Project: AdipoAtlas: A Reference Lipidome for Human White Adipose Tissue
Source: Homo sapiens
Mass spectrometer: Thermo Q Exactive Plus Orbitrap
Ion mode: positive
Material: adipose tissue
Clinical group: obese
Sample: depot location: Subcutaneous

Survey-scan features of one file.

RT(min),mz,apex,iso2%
0.79,316.239,1.3e6,-
0.79,193.097,1.3e6,-
0.79,172.097,1.2e6,-
0.79,309.227,1.2e6,-
0.79,584.525,1.2e6,-
0.79,205.039,1.2e6,-
0.79,270.243,1.2e6,-
0.79,342.300,1.1e6,-
0.79,636.556,1.1e6,-
0.79,215.126,1.1e6,-
0.79,642.443,1.1e6,-
0.79,682.474,1.1e6,-
0.79,256.851,1.0e6,-
0.79,223.154,9.8e5,-
0.79,256.015,9.7e5,-
0.79,155.107,9.7e5,-
0.79,498.364,9.6e5,-
0.79,198.149,9.5e5,-
0.79,295.101,9.5e5,-
0.79,328.285,9.4e5,-
0.79,178.159,9.2e5,-
0.79,652.500,9.0e5,-
0.79,554.463,8.9e5,-
0.79,230.212,8.6e5,-
0.79,188.067,8.2e5,-
0.79,638.448,8.1e5,-
0.79,325.321,7.9e5,-
0.79,566.390,7.8e5,-
0.79,551.523,7.2e5,-
0.79,256.227,7.1e5,-
0.79,794.723,7.0e5,-
0.79,242.175,7.0e5,-
0.79,195.088,6.9e5,-
0.79,279.093,6.8e5,-
0.79,412.218,6.8e5,-
0.79,326.305,6.7e5,-
0.79,226.180,6.2e5,-
0.79,227.212,6.0e5,-
0.79,184.170,5.9e5,-
0.79,258.012,5.5e5,-
0.80,170.129,1.2e6,-
0.80,169.126,8.4e5,-
0.80,582.510,6.8e5,-
0.80,184.133,6.0e5,-
0.82,161.082,1.2e6,-
0.82,175.098,6.4e5,-
0.82,152.100,3.7e6,-
0.82,576.411,2.2e6,-
0.82,519.461,1.9e6,-
0.82,572.428,1.1e6,-
0.82,666.492,1.0e6,-
0.82,195.127,9.9e5,-
0.82,542.390,8.2e5,-
0.82,592.433,7.0e5,-
0.82,205.117,6.6e5,-
0.82,340.260,6.2e5,-
0.85,181.072,9.6e5,-
0.85,504.441,8.8e5,-
0.85,370.307,7.6e5,-
0.86,542.427,3.7e6,-
0.86,211.013,3.6e6,-
0.86,270.191,3.6e6,-
0.86,206.139,3.2e6,-
0.86,591.430,2.6e6,-
0.86,380.209,1.9e6,-
0.86,670.510,1.7e6,-
0.86,372.322,1.1e6,-
0.86,584.474,1.1e6,-
0.86,339.289,1.1e6,-
0.86,235.118,1.0e6,-
0.86,189.081,9.1e5,-
0.86,529.415,7.7e5,-
0.86,337.167,7.2e5,-
0.86,603.427,7.2e5,-
0.86,183.102,6.4e5,-
0.86,586.417,6.2e5,-
0.86,248.678,6.0e5,-
0.86,324.254,5.9e5,-
0.86,696.525,5.8e5,-
0.86,640.463,5.0e5,-
0.86,167.093,4.8e5,-
0.87,798.557,6.9e5,-
0.87,270.218,6.6e5,-
0.87,281.248,6.4e5,-
0.87,878.808,5.8e5,-
0.87,169.122,5.4e5,-
0.87,275.147,5.2e5,-
0.87,648.469,4.9e5,-
0.88,189.053,1.1e6,-
0.88,301.126,8.2e5,-
0.89,528.411,3.2e6,-
0.89,400.254,3.0e6,-
0.89,279.144,2.8e6,-
0.89,197.127,2.6e6,-
0.89,386.239,2.3e6,-
0.89,299.258,2.0e6,-
0.89,620.437,1.9e6,-
0.89,253.165,1.5e6,-
0.89,195.119,1.0e6,-
0.89,740.552,9.6e5,-
0.89,456.244,9.6e5,-
0.89,561.416,8.7e5,-
0.89,539.403,8.2e5,-
0.89,771.530,7.3e5,-
0.89,395.221,7.2e5,-
0.89,195.117,6.8e5,-
0.89,402.278,5.8e5,-
0.89,195.130,5.7e5,-
0.89,342.254,5.3e5,-
0.89,744.501,5.0e5,-
0.89,296.171,1.4e6,-
0.89,207.149,5.9e5,-
0.90,195.118,1.3e6,-
0.90,229.141,1.1e6,-
0.91,323.170,3.7e6,-
0.91,177.112,3.1e6,-
0.91,293.091,2.7e6,-
0.91,213.153,1.4e6,-
0.91,349.214,1.4e6,-
0.91,233.150,8.4e5,-
0.91,241.184,7.6e5,-
0.91,342.081,7.1e5,-
0.92,614.484,3.9e6,-
0.92,791.477,3.0e6,-
0.92,328.083,2.9e6,-
0.92,586.453,2.9e6,-
0.92,814.552,2.5e6,-
0.92,747.451,2.4e6,-
0.92,314.218,2.4e6,-
0.92,572.438,2.4e6,-
0.92,619.403,2.1e6,-
0.92,770.526,2.0e6,-
0.92,714.537,1.9e6,-
0.92,153.066,1.4e6,-
0.92,601.472,1.3e6,-
0.92,784.579,1.1e6,-
0.92,628.500,1.1e6,-
0.92,389.276,9.4e5,-
0.92,672.526,8.6e5,-
0.92,289.293,8.4e5,-
0.92,886.610,7.9e5,-
0.92,842.584,7.6e5,-
0.92,621.441,6.0e5,-
0.92,630.443,5.9e5,-
0.92,871.623,5.7e5,-
0.94,239.142,7.1e5,-
0.95,758.563,1.7e6,-
0.95,788.527,8.3e5,-
0.95,169.145,5.8e5,-
0.95,868.600,5.1e5,-
0.95,644.495,3.2e6,-
0.95,658.510,2.7e6,-
0.95,359.191,2.1e6,-
0.95,831.551,2.0e6,-
0.95,630.479,1.7e6,-
0.95,438.307,1.3e6,-
0.95,330.212,6.7e5,-
0.95,298.246,5.5e5,-
0.95,167.092,5.1e5,-
0.96,424.291,3.6e6,-
0.96,444.281,3.0e6,-
0.96,295.227,1.8e6,-
0.96,159.008,1.2e6,-
0.96,430.265,1.2e6,-
0.96,500.270,1.0e6,-
0.96,218.007,1.0e6,-
0.96,161.968,8.3e5,-
0.96,271.227,8.2e5,-
0.97,268.176,2.3e6,-
0.97,337.117,1.5e6,-
0.97,177.981,1.0e6,-
0.97,544.297,8.7e5,-
0.97,195.138,7.0e5,-
0.97,176.981,6.6e5,-
0.97,506.457,6.2e5,-
0.98,367.196,2.7e6,-
0.98,279.232,2.4e6,-
0.98,297.243,1.8e6,-
0.98,192.125,1.3e6,-
0.98,433.302,1.2e6,-
0.98,225.133,1.2e6,-
0.98,438.808,7.4e5,-
0.98,200.034,6.6e5,-
0.99,703.503,3.8e6,-
0.99,722.505,2.7e6,-
0.99,858.579,1.8e6,-
0.99,616.464,1.4e6,-
0.99,802.588,1.1e6,-
0.99,828.604,6.9e5,-
0.99,487.343,6.8e5,-
0.99,297.111,4.8e5,-
1.00,377.178,3.4e6,-
1.00,389.178,2.2e6,-
1.00,345.152,2.0e6,-
1.00,273.131,1.8e6,-
1.00,215.089,7.3e5,-
1.01,223.064,5.6e5,-
1.01,474.335,1.4e6,-
1.01,197.038,9.2e5,-
1.01,177.102,6.0e5,-
1.02,340.197,3.6e6,-
1.02,774.557,3.4e6,-
1.02,460.319,3.0e6,-
1.02,688.521,2.6e6,-
1.02,488.307,1.8e6,-
1.02,702.535,1.7e6,-
1.02,358.243,1.6e6,-
1.02,674.505,1.3e6,-
1.02,902.604,1.1e6,-
1.02,859.582,9.5e5,-
1.02,477.328,9.3e5,-
1.02,239.128,8.9e5,-
1.02,239.156,8.1e5,-
1.02,708.489,7.8e5,-
1.02,374.238,7.4e5,-
1.02,474.291,6.8e5,-
1.02,743.564,6.1e5,-
1.02,674.469,6.1e5,-
1.02,670.473,5.9e5,-
1.02,368.200,5.7e5,-
1.02,803.592,5.6e5,-
1.02,177.055,5.3e5,-
1.06,759.587,3.7e6,-
1.06,742.561,1.2e6,-
1.06,660.489,7.6e5,-
1.06,733.550,5.7e5,-
1.08,173.078,1.5e6,-
1.08,751.481,9.8e5,-
1.08,465.231,6.9e5,-
1.08,175.098,9.8e5,-
1.08,846.614,7.3e5,-
1.08,188.093,6.7e5,-
1.08,200.093,5.5e5,-
1.09,223.096,3.5e6,-
1.09,874.573,2.7e6,-
1.09,818.583,1.8e6,-
1.09,732.547,1.3e6,-
1.09,766.531,1.2e6,-
1.09,184.108,1.1e6,-
1.09,300.193,8.7e5,-
1.09,746.561,7.3e5,-
1.09,461.322,6.3e5,-
1.09,764.542,6.1e5,-
1.09,464.228,5.4e5,-
1.09,448.781,5.1e5,-
1.09,288.253,5.0e5,-
1.10,161.082,2.1e6,-
1.10,203.184,2.0e6,-
1.10,179.093,1.7e6,-
1.10,369.351,1.6e6,-
1.10,165.077,1.5e6,-
1.10,202.109,1.1e6,-
1.14,791.555,2.3e6,-
1.14,404.293,2.1e6,-
1.14,862.626,7.7e5,-
1.14,496.850,7.2e5,-
1.14,300.211,6.9e5,-
1.14,418.309,6.2e5,-
1.16,217.105,2.8e6,-
1.16,433.204,2.6e6,-
1.16,389.178,2.5e6,-
1.16,247.127,1.6e6,-
1.16,411.222,1.2e6,-
1.16,302.205,1.2e6,-
1.16,402.270,1.1e6,-
1.16,295.217,8.9e5,-
1.16,269.159,8.7e5,-
1.16,678.470,8.2e5,-
1.16,521.355,7.7e5,-
1.16,588.322,7.7e5,-
1.16,810.557,7.5e5,-
1.16,470.794,7.5e5,-
1.16,215.089,7.3e5,-
1.16,246.187,7.2e5,-
1.16,776.573,7.1e5,-
1.16,418.264,6.9e5,-
1.16,456.280,6.4e5,-
1.16,656.458,6.2e5,-
1.16,718.530,6.0e5,-
1.16,704.515,5.9e5,-
1.16,298.186,5.6e5,-
1.16,412.254,5.5e5,-
1.16,422.774,5.4e5,-
1.16,828.544,5.0e5,-
1.16,946.630,4.9e5,-
1.16,161.065,4.9e5,-
1.17,482.332,3.4e6,-
1.17,179.129,1.1e6,-
1.17,155.129,9.1e5,-
1.17,158.092,8.4e5,-
1.17,150.103,7.4e5,-
1.17,692.486,6.5e5,-
1.17,181.145,5.7e5,-
1.18,153.113,3.8e6,-
1.18,151.098,3.6e6,-
1.18,504.301,3.4e6,-
1.18,440.322,2.8e6,-
1.18,165.114,2.6e6,-
1.18,178.109,1.7e6,-
1.18,397.303,1.7e6,-
1.18,158.154,1.6e6,-
1.18,167.129,1.5e6,-
1.18,190.109,1.4e6,-
1.18,454.337,1.3e6,-
1.18,496.348,1.2e6,-
1.18,176.093,9.9e5,-
1.18,700.484,9.6e5,-
1.18,180.124,9.4e5,-
1.18,194.140,9.3e5,-
1.18,509.356,8.3e5,-
1.18,531.369,7.3e5,-
1.18,206.140,7.1e5,-
1.18,231.135,5.6e5,-
1.18,788.551,5.5e5,-
1.18,164.093,5.3e5,-
1.18,565.381,5.0e5,-
1.19,540.426,2.3e6,-
1.19,918.599,1.7e6,13
1.19,268.263,1.5e6,-
1.19,568.457,1.2e6,-
1.19,466.389,8.3e5,-
1.19,467.345,7.9e5,-
1.19,714.499,7.6e5,-
1.19,468.971,6.8e5,-
1.19,231.132,6.2e5,-
1.19,351.980,5.6e5,-
1.19,454.301,5.6e5,-
1.19,404.311,5.4e5,-
1.19,281.247,4.9e5,-
1.19,518.317,4.9e5,-
1.20,328.212,9.4e5,-
1.21,269.211,5.1e5,-
1.21,255.159,9.9e5,-
1.23,436.328,1.1e6,-
1.23,272.222,8.7e5,-
1.23,213.017,5.7e5,-
1.23,254.211,5.2e5,-
1.24,167.107,3.0e6,-
1.24,273.084,2.0e6,-
1.24,159.028,1.7e6,-
1.24,185.117,1.4e6,-
1.24,518.361,1.2e6,-
1.24,165.051,9.6e5,-
1.24,489.358,7.6e5,-
1.24,737.014,6.9e5,-
1.24,542.238,6.4e5,-
1.24,350.207,6.1e5,-
1.24,455.248,5.6e5,-
1.24,207.099,5.5e5,-
1.24,295.190,5.1e5,-
1.24,313.237,4.8e5,-
1.25,490.831,3.2e6,-
1.25,175.985,2.8e6,-
1.25,504.345,2.3e6,-
1.25,269.088,1.8e6,-
1.25,419.316,1.7e6,-
1.25,158.973,1.6e6,-
1.25,372.322,9.8e5,-
1.25,476.351,9.8e5,-
1.25,436.309,9.5e5,-
1.25,491.333,8.5e5,-
1.25,279.155,7.7e5,-
1.25,182.092,7.5e5,-
1.25,185.129,7.0e5,-
1.25,161.968,6.9e5,-
1.25,632.349,4.9e5,-
1.25,728.515,4.8e5,-
1.26,183.078,7.1e5,-
1.26,256.215,6.9e5,-
1.28,268.104,9.6e5,-
1.29,834.578,3.5e6,-
1.29,970.726,1.9e6,31
1.29,348.210,1.7e6,-
1.29,968.710,1.7e6,-
1.29,266.173,1.7e6,-
1.29,380.229,1.6e6,-
1.29,962.625,1.6e6,-
1.29,165.051,1.1e6,-
1.29,862.608,1.1e6,-
1.29,204.124,9.2e5,-
1.29,152.118,7.9e5,-
1.29,272.186,7.4e5,-
1.29,854.583,6.4e5,-
1.29,839.533,6.4e5,-
1.29,499.391,4.9e5,-
1.30,177.114,1.2e6,-
1.30,167.093,9.8e5,-
1.30,154.097,7.3e5,-
1.31,161.082,2.5e6,-
1.31,179.093,1.5e6,-
1.31,165.077,1.5e6,-
1.31,175.098,1.4e6,-
1.31,152.082,9.4e5,-
1.31,202.109,8.8e5,-
1.31,200.093,6.9e5,-
1.31,369.351,6.0e5,-
1.31,189.113,6.0e5,-
1.31,177.077,5.4e5,-
1.31,216.124,5.3e5,-
1.33,305.157,2.3e6,-
